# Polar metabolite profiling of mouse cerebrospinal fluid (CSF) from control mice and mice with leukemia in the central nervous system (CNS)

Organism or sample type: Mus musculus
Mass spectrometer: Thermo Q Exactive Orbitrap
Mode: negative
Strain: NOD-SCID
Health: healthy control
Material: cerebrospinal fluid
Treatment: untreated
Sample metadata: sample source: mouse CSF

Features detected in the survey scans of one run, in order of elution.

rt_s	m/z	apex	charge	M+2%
152	172.991	4.2e6	-	-
152	120.067	2.9e6	-	-
152	317.052	1.9e6	-	-
152	167.046	1.4e6	-	-
152	122.044	8.8e5	-	-
152	112.040	5.1e5	-	-
153	129.019	3.2e6	-	-
153	151.040	1.9e6	-	-
153	515.982	1.7e6	-	-
153	122.025	9.7e5	-	-
153	135.051	8.8e5	-	-
153	163.051	7.3e5	-	-
153	114.028	4.6e5	-	-
155	138.020	4.6e6	-	-
155	171.012	1.4e6	-	-
155	172.025	7.4e5	-	-
155	329.052	7.3e5	-	-
155	483.023	6.9e5	-	-
155	108.046	5.1e5	-	-
157	179.000	9.6e5	-	-
157	178.999	6.7e5	-	-
157	289.029	4.4e5	-	-
158	91.022	2.8e6	-	-
158	85.030	1.0e6	-	-
158	545.974	4.6e5	-	-
158	237.041	4.5e5	-	-
160	161.989	4.1e6	-	-
160	516.985	4.8e5	-	-
161	225.040	1.7e6	1	-
161	355.031	7.2e5	-	-
163	381.982	1.4e6	1	9
163	179.000	9.4e5	-	-
163	149.000	6.8e5	-	-
163	279.015	5.7e5	-	-
163	240.052	5.2e5	1	-
165	138.020	5.4e6	-	-
165	353.052	2.2e6	-	-
165	179.992	1.0e6	-	-
165	165.993	6.9e5	-	-
165	148.988	6.5e5	-	-
165	139.007	6.2e5	-	-
166	129.019	4.4e6	-	-
166	120.067	2.6e6	-	-
166	197.009	1.9e6	-	-
166	178.985	1.2e6	-	-
166	149.994	8.7e5	-	-
166	477.007	8.5e5	1	-
166	148.023	6.2e5	-	-
166	222.970	4.5e5	-	-
168	154.998	1.9e6	1	-
168	98.025	1.5e6	-	-
168	131.071	1.3e6	-	-
168	148.040	1.3e6	-	-
168	179.056	9.7e5	-	-
168	123.010	8.7e5	-	-
168	133.051	5.6e5	-	-
168	185.046	4.4e5	-	-
169	364.061	1.3e6	-	-
169	195.004	3.3e6	-	-
169	109.041	1.2e6	-	-
169	549.951	9.6e5	-	-
169	148.988	6.1e5	-	-
171	171.999	2.4e6	-	-
171	151.998	1.2e6	-	-
171	178.985	1.1e6	-	-
171	121.983	7.4e5	-	-
171	224.986	5.9e5	-	-
172	289.057	4.3e5	-	-
173	310.003	1.7e6	-	-
173	261.937	1.5e6	-	-
173	295.010	1.1e6	1	-
173	179.989	1.0e6	-	-
173	413.943	6.3e5	1	-
173	165.056	5.6e5	-	-
173	84.009	4.9e5	-	-
174	100.040	2.5e6	-	-
174	186.041	5.6e5	-	-
174	171.005	5.6e5	-	-
176	115.040	5.4e6	-	-
176	136.040	8.5e5	-	-
176	126.012	8.1e5	-	-
176	101.061	7.4e5	-	-
176	223.980	5.3e5	-	-
176	213.040	5.0e5	-	-
176	118.030	4.9e5	-	-
177	224.978	3.1e6	-	-
177	188.986	2.2e6	-	-
177	122.003	2.1e6	-	-
177	120.009	1.0e6	-	-
177	148.988	7.6e5	-	-
177	335.041	6.1e5	-	-
177	447.004	5.6e5	-	-
177	446.939	4.5e5	-	-
179	209.009	1.7e6	-	-
179	468.954	1.6e6	-	-
179	178.984	1.3e6	-	-
179	87.009	7.9e5	-	-
179	265.035	7.2e5	-	-
181	99.009	4.7e6	-	-
181	113.024	3.5e6	-	-
181	141.019	2.5e6	-	-
181	136.994	2.3e6	-	-
181	122.995	1.5e6	-	-
181	143.035	1.1e6	-	-
181	229.035	1.0e6	-	-
181	116.035	7.7e5	-	-
181	408.005	7.7e5	-	-
181	239.020	5.7e5	-	-
181	148.062	5.1e5	-	-
181	222.973	4.6e5	-	-
181	195.030	4.4e5	-	-
181	339.037	4.4e5	-	-
182	241.036	1.7e6	-	-
182	742.956	1.6e6	1	-
182	348.978	1.3e6	-	-
182	178.985	1.2e6	-	-
182	194.046	1.2e6	-	-
182	166.051	1.1e6	-	-
182	123.010	9.0e5	-	-
182	179.046	8.9e5	-	-
182	346.981	7.9e5	-	-
182	149.000	7.6e5	-	-
182	125.036	7.5e5	-	-
182	483.036	7.3e5	-	-
182	327.036	6.6e5	-	-
182	232.987	5.9e5	-	-
184	165.019	8.5e5	-	-
184	211.025	8.1e5	-	-
184	453.025	6.9e5	-	-
184	408.997	4.6e5	-	-
184	173.018	4.4e5	-	-
187	407.002	4.4e6	-	-
187	397.948	1.8e6	-	-
187	366.970	1.4e6	-	-
187	370.973	1.0e6	-	-
187	122.033	1.0e6	-	-
187	139.051	8.8e5	-	-
187	125.900	7.5e5	-	-
187	307.067	6.8e5	-	-
187	563.020	6.3e5	-	-
187	270.062	5.9e5	-	-
187	442.933	5.2e5	1	-
189	123.902	2.1e6	-	-
189	315.036	1.1e6	-	-
189	212.835	1.0e6	-	-
189	149.994	7.7e5	-	-
189	216.831	5.6e5	-	-
189	399.058	4.7e5	-	-
190	339.029	1.2e6	-	-
190	298.943	9.2e5	-	-
190	287.041	7.6e5	-	-
190	105.936	6.7e5	-	-
190	194.869	5.8e5	-	-
190	196.867	4.7e5	-	-
192	415.007	1.4e6	-	-
192	214.833	1.2e6	-	-
192	221.801	1.0e6	-	-
192	534.995	8.4e5	-	-
192	396.999	8.1e5	-	-
192	225.796	7.8e5	-	-
192	371.017	6.8e5	-	-
192	535.078	6.3e5	1	-
192	269.039	5.5e5	-	-
192	481.063	5.3e5	-	-
192	153.031	4.9e5	-	-
192	295.885	4.5e5	-	-
193	259.046	1.9e6	-	-
193	533.992	3.6e6	-	-
193	362.993	2.2e6	1	-
193	223.798	1.4e6	-	-
193	275.013	1.3e6	-	-
193	182.046	7.9e5	-	-
193	125.900	7.2e5	-	-
193	205.832	6.7e5	-	-
193	491.884	6.3e5	-	-
193	203.834	6.0e5	-	-
193	195.041	5.5e5	-	-
193	297.883	4.7e5	-	-
193	226.036	4.6e5	-	-
195	128.035	3.3e6	-	-
195	209.057	1.5e6	-	-
195	253.047	1.0e6	-	-
195	123.010	6.5e5	-	-
195	131.035	5.8e5	-	-
195	149.002	5.3e5	-	-
195	189.041	5.1e5	-	-
195	449.011	4.9e5	-	-
195	132.868	4.9e5	-	-
197	198.041	2.2e6	-	-
197	113.036	2.0e6	-	-
197	154.015	1.6e6	-	-
197	179.000	1.2e6	-	-
197	118.059	5.9e5	-	-
197	286.920	4.4e5	-	-
197	253.036	4.4e5	-	-
198	220.019	4.9e6	-	-
198	124.040	1.3e6	-	-
198	199.025	1.2e6	-	-
198	178.984	1.1e6	-	-
198	110.025	9.9e5	-	-
198	125.024	9.5e5	-	-
198	149.000	7.4e5	-	-
198	196.062	7.2e5	-	-
198	125.900	7.0e5	-	-
198	169.014	6.5e5	-	-
198	378.989	6.2e5	1	-
198	251.067	6.0e5	-	-
198	386.816	5.1e5	-	-
198	100.986	4.9e5	-	-
200	413.030	9.2e5	-	-
200	154.051	8.0e5	-	-
200	255.051	6.0e5	-	-
200	151.993	5.8e5	-	-
200	216.933	5.7e5	-	-
200	170.046	4.7e5	-	-
200	166.985	4.6e5	-	-
200	222.971	4.5e5	-	-
201	113.036	3.9e6	-	-
201	490.882	3.0e6	-	-
201	110.991	2.9e6	-	-
201	461.908	1.9e6	-	-
201	382.974	1.6e6	1	-
201	225.040	1.1e6	-	-
201	209.003	1.1e6	-	-
201	492.877	7.2e5	-	-
201	105.022	4.9e5	-	-
202	223.025	3.4e6	1	-
202	245.067	6.3e5	-	-
203	392.986	4.7e6	1	-
203	257.030	2.6e6	-	-
203	122.003	2.1e6	-	-
203	171.030	1.6e6	-	-
203	383.966	8.8e5	-	-
203	470.051	5.5e5	-	-
203	202.036	4.9e5	-	-
205	71.014	2.4e6	-	-
205	167.035	7.1e5	-	-
205	428.041	5.8e5	-	-
205	369.047	4.8e5	-	-
206	260.923	1.2e6	-	-
206	136.033	1.0e6	-	-
206	215.056	9.7e5	-	-
206	123.008	6.5e5	-	-
206	305.069	4.4e5	-	-
208	147.030	3.4e6	-	-
208	151.005	1.7e6	-	-
208	88.004	9.3e5	-	-
208	886.858	8.3e5	-	-
208	130.051	7.7e5	-	-
208	168.002	7.6e5	-	-
208	126.020	6.6e5	-	-
208	118.023	6.4e5	-	-
208	138.002	5.5e5	-	-
208	149.994	5.3e5	-	-
208	276.044	5.2e5	-	-
208	163.025	5.1e5	-	-
209	133.994	8.0e5	-	-
209	204.981	7.8e5	-	-
209	174.997	6.4e5	-	-
209	298.943	6.3e5	-	-
211	462.900	9.7e5	-	-
211	168.966	7.5e5	-	-
211	348.981	7.5e5	-	-
211	553.940	6.2e5	-	-
211	126.987	5.0e5	-	-
211	167.989	4.4e5	-	-
212	366.980	1.8e6	-	-
212	584.909	6.6e5	-	-
212	107.991	4.8e6	-	-
212	170.009	3.9e6	-	-
212	552.936	2.9e6	-	-
212	152.971	2.1e6	-	-
212	319.970	1.5e6	-	-
212	185.046	7.5e5	-	-
212	414.920	7.2e5	-	-
212	448.919	6.3e5	-	-
212	168.030	6.1e5	-	-
212	125.900	6.1e5	-	-
212	139.004	4.6e5	-	-
212	231.051	4.3e5	-	-
214	554.933	5.7e5	-	-
214	385.042	1.5e6	-	-
214	151.963	1.3e6	-	-
214	129.031	7.6e5	-	-
214	155.035	6.6e5	-	-
214	237.052	6.1e5	-	-
214	876.867	5.9e5	-	-
214	400.949	5.7e5	-	-
214	290.979	5.5e5	-	-
214	142.051	5.4e5	-	-
214	227.067	4.9e5	-	-
214	427.178	4.9e5	-	-
214	95.014	4.7e5	-	-
216	275.041	4.6e6	-	-
216	426.962	1.9e6	-	-
216	213.004	1.9e6	-	-
216	274.984	1.4e6	-	-
216	367.971	1.4e6	-	-
216	228.051	1.3e6	-	-
216	855.890	1.2e6	-	-
216	165.997	1.2e6	-	-
216	179.000	9.7e5	-	-
216	183.078	8.2e5	-	-
216	183.030	6.7e5	-	-
216	177.997	6.5e5	-	-
216	193.062	6.0e5	-	-
216	160.062	5.2e5	-	-
216	426.705	5.2e5	-	-
216	413.960	4.8e5	-	-
217	153.067	3.8e6	-	-
217	111.056	2.9e6	-	-
217	185.960	1.1e6	-	-
217	183.066	9.0e5	-	-
217	229.954	8.5e5	-	-
217	105.022	5.7e5	-	-
217	81.046	5.5e5	-	-
217	431.932	5.0e5	-	-
217	241.035	4.6e5	-	-
219	123.008	1.7e6	-	-
219	426.976	1.1e6	-	-
219	430.941	9.9e5	-	-
219	111.020	7.6e5	-	-
219	138.002	5.9e5	-	-
219	523.963	5.5e5	-	-
219	243.051	4.4e5	-	-
220	426.968	3.0e6	-	-
220	123.056	4.5e6	-	-
220	153.992	3.3e6	-	-
220	844.896	9.7e5	-	-
220	255.062	6.9e5	-	-
220	290.957	5.7e5	-	-
220	427.170	5.6e5	-	-
220	169.008	5.4e5	-	-
220	394.916	5.1e5	-	-
220	108.994	4.5e5	-	-
222	430.928	2.2e6	-	-
222	426.899	1.0e6	-	-
222	294.961	2.8e6	-	-
222	854.887	2.6e6	-	-
222	340.954	2.3e6	-	-
222	88.988	9.4e5	-	-
222	154.996	7.6e5	-	-
222	106.736	7.1e5	-	-
223	522.959	1.7e6	-	-
224	139.989	2.6e6	-	-
224	285.042	7.8e5	-	-
224	427.175	7.5e5	-	-
224	139.963	6.8e5	-	-
224	184.979	6.5e5	-	-
224	394.748	5.9e5	-	-
224	230.962	5.2e5	-	-
225	267.032	1.9e6	-	-
225	115.004	1.0e6	-	-
225	266.036	9.6e5	-	-
226	395.174	1.4e6	-	-
227	153.992	5.3e6	-	-
227	123.009	2.0e6	-	-
227	394.761	1.5e6	-	-
227	112.012	1.5e6	-	-
227	306.967	1.0e6	-	-
228	212.965	4.3e6	-	-
228	289.954	3.5e6	-	-
228	142.963	2.9e6	-	-
228	87.009	2.4e6	-	-
228	83.014	2.1e6	-	-
228	131.024	1.7e6	-	-
228	620.953	8.6e5	-	-
228	229.035	8.4e5	-	-
228	348.012	6.7e5	-	-
230	114.968	1.9e6	-	-
230	259.046	1.2e6	-	-
230	394.908	1.1e6	-	-
230	94.996	1.1e6	-	-
231	618.957	5.1e6	-	-
231	824.911	4.5e6	-	-
231	230.947	2.5e6	-	-
231	127.004	2.4e6	-	-
231	170.958	2.2e6	-	-
231	156.966	1.2e6	-	-
231	155.963	6.2e5	-	-
233	156.959	3.9e6	-	-
233	136.004	2.3e6	-	-
233	75.009	1.6e6	-	-
233	177.979	1.6e6	-	-
233	259.970	1.2e6	-	-
235	257.869	1.9e6	-	-
236	291.957	3.5e6	-	-
236	181.992	3.1e6	-	-
236	619.959	1.7e6	-	-
236	394.916	1.6e6	-	-
236	256.974	1.2e6	-	-
236	302.015	1.1e6	-	-
236	91.700	1.0e6	-	-
237	278.998	1.2e6	-	-
238	395.179	3.1e6	-	-
238	293.968	2.9e6	-	-
238	145.014	2.8e6	-	-
238	395.015	1.4e6	-	-
238	384.943	1.4e6	-	-
239	155.966	2.7e6	-	-
